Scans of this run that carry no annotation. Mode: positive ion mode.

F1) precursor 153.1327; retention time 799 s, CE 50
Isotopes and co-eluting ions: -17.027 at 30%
89.0975 / 100; 136.1064 / 16

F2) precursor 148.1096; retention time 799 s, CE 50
85.0840 / 100; 84.0807 / 31; 131.0898 / 21

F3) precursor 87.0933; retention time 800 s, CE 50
70.0731 / 100; 42.0418 / 23; 41.0385 / 13

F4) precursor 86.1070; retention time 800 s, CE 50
69.0698 / 100; 41.0385 / 28

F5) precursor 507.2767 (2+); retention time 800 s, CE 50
228.4053 / 100; 413.7118 / 65; 143.1182 / 63; 507.2783 / 56; 228.4361 / 41; 713.3716 / 35; 143.0814 / 31; 826.4142 / 30; 483.2738 / 24; 714.3461 / 23

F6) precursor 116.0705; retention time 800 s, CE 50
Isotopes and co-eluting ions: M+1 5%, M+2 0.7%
70.0650 / 100; 116.0705 / 21

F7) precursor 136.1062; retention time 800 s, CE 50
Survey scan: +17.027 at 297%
89.0975 / 100; 136.1064 / 24; 91.0541 / 3; 59.0594 / 3

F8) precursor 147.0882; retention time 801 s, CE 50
84.0807 / 100; 130.0863 / 18

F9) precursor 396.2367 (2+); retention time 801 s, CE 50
84.0808 / 100; 228.4175 / 64; 244.1655 / 13; 231.1516 / 12; 147.1135 / 11; 120.0810 / 10; 614.5836 / 10; 94.3352 / 9; 102.0546 / 9; 163.8441 / 9; 108.9759 / 8; 115.7624 / 8

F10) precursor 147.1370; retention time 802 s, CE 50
84.0807 / 100; 130.0862 / 18; 56.0494 / 3

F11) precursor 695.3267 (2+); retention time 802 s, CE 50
228.4243 / 100; 695.3248 / 37; 582.2974 / 20; 382.5073 / 16; 331.0726 / 16; 196.3986 / 15

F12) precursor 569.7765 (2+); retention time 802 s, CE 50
228.4246 / 100; 127.0864 / 15; 684.7665 / 15; 144.5863 / 12; 170.4278 / 12; 360.9694 / 12

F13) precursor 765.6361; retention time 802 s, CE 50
91.1270 / 100; 762.0259 / 89; 568.7887 / 84; 97.9624 / 78; 191.9727 / 78

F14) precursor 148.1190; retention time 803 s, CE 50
85.0839 / 100; 84.0807 / 33; 131.0897 / 20; 148.1157 / 3; 56.0493 / 3

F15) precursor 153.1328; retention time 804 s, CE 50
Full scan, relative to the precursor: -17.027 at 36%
89.0975 / 100; 136.1063 / 15; 59.0596 / 4; 62.9358 / 3; 78.8957 / 2; 52.9467 / 2

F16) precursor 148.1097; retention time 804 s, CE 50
85.0839 / 100; 84.0807 / 32; 131.0897 / 22; 56.0493 / 2; 57.0527 / 2

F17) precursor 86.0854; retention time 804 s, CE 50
69.0698 / 100; 41.0385 / 31; 44.0495 / 16

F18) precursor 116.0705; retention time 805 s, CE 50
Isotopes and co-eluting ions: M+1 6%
70.0651 / 100; 116.0705 / 18

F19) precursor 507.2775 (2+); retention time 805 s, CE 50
143.1179 / 100; 507.2769 / 96; 413.7111 / 71; 826.4097 / 67; 422.2271 / 44; 143.0812 / 41; 171.0765 / 36; 228.4085 / 35; 713.3693 / 30; 115.0870 / 21; 827.4216 / 19; 148.1044 / 19; 112.0873 / 17; 187.0741 / 14; 175.5396 / 14; 197.1051 / 14; 113.3976 / 13; 110.1689 / 13; 126.7462 / 13

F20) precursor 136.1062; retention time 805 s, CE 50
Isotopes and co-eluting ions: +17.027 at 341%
89.0975 / 100; 136.1062 / 20; 91.0543 / 14; 59.0597 / 3; 119.0491 / 3; 81.9355 / 2

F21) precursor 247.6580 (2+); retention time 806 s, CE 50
70.0651 / 100; 84.0806 / 65; 156.0771 / 34; 110.0714 / 29; 228.4220 / 24; 129.1021 / 18; 130.0865 / 13; 72.0807 / 9; 263.9324 / 9; 208.3446 / 8; 70.3798 / 8

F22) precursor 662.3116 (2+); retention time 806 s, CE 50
228.4044 / 100; 187.1066 / 46; 228.3840 / 35; 325.5993 / 34; 297.3524 / 32; 215.9055 / 32; 220.3798 / 32; 218.2825 / 29; 161.3497 / 29; 297.9615 / 27

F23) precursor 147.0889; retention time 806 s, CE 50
84.0807 / 100; 130.0862 / 19; 56.0494 / 2

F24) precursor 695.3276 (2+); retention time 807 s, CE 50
695.3297 / 100; 228.4119 / 91; 171.0764 / 37; 582.3017 / 34; 950.4911 / 33; 787.6165 / 27; 891.8618 / 26; 365.5811 / 25; 467.8748 / 24; 1116.7472 / 24; 523.2182 / 24; 427.1824 / 23

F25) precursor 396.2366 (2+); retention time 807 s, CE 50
228.4100 / 100; 84.0807 / 82; 564.5595 / 15; 349.7288 / 15; 573.8185 / 15; 188.2120 / 15; 90.7038 / 15; 109.1859 / 14

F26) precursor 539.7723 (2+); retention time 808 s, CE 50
228.4276 / 100; 539.7727 / 34; 228.3968 / 31; 457.8042 / 22; 334.9753 / 21; 267.6720 / 20; 187.1076 / 19; 116.9608 / 19; 248.7430 / 17

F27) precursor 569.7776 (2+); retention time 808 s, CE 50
228.4045 / 100; 228.4356 / 53; 170.0183 / 22; 798.5450 / 22

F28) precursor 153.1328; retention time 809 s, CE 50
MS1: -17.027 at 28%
89.0975 / 100; 136.1069 / 11; 70.8141 / 7; 94.5068 / 7

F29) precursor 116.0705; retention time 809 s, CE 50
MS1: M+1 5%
70.0650 / 100; 116.0706 / 17

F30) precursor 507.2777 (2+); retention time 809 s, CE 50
143.1182 / 100; 507.2783 / 82; 228.4183 / 81; 413.7139 / 63; 422.2240 / 39; 826.4174 / 38; 713.3618 / 30; 171.0763 / 26; 473.8911 / 25; 288.3476 / 23; 462.6668 / 22

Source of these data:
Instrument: Thermo Orbitrap Exploris 240
Sample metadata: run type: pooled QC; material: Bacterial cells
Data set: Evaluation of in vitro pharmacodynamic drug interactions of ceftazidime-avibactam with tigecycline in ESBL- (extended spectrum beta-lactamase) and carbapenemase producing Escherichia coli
